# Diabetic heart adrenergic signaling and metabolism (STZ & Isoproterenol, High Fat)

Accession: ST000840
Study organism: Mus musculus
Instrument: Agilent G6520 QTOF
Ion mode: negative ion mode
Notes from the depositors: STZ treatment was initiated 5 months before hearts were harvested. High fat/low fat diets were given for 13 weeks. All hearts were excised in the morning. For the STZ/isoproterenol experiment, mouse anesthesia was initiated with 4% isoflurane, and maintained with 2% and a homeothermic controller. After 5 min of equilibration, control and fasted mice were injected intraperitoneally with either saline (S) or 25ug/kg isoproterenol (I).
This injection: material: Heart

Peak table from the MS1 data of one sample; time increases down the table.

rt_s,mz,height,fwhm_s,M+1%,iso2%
1498,465.006,1.0e3,17,-,-
1498,455.839,6.3e2,6,-,-
1499,412.828,1.4e3,10,39,-
1499,426.024,1.1e3,17,-,-
1499,535.812,1.0e3,16,-,-
1499,195.908,1.0e3,22,-,-
1499,436.971,8.4e2,26,-,-
1499,850.078,7.4e2,7,-,-
1500,511.518,9.9e2,10,67,-
1500,453.539,8.9e2,12,64,-
1500,910.043,8.0e2,9,-,-
1500,430.836,7.2e2,39,-,-
1501,541.985,8.0e2,11,-,-
1501,413.823,5.9e2,21,-,-
1502,578.817,1.2e3,23,52,-
1502,273.885,1.2e3,19,-,-
1502,407.550,1.1e3,13,-,-
1502,673.064,1.0e3,12,-,-
1502,536.808,9.6e2,26,-,-
1502,336.029,9.6e2,17,-,-
1502,890.065,8.0e2,12,-,-
1502,502.517,6.9e2,10,-,-
1502,275.106,6.8e2,7,-,-
1502,827.089,6.8e2,6,-,-
1502,473.526,6.1e2,10,-,-
1503,728.147,1.3e3,8,-,-
1503,473.846,1.1e3,16,-,-
1503,314.903,9.4e2,8,-,-
1503,315.023,9.0e2,8,-,-
1503,399.101,8.1e2,12,-,-
1503,414.872,7.4e2,7,-,-
1503,541.499,6.7e2,5,-,-
1503,529.527,6.4e2,8,-,-
1503,834.067,5.9e2,9,-,-
1504,176.896,1.2e3,14,-,-
1504,514.948,9.9e2,28,-,-
1504,850.069,9.7e2,12,-,-
1504,500.841,8.4e2,84,-,-
1504,868.052,8.1e2,13,-,-
1504,434.541,7.4e2,11,-,-
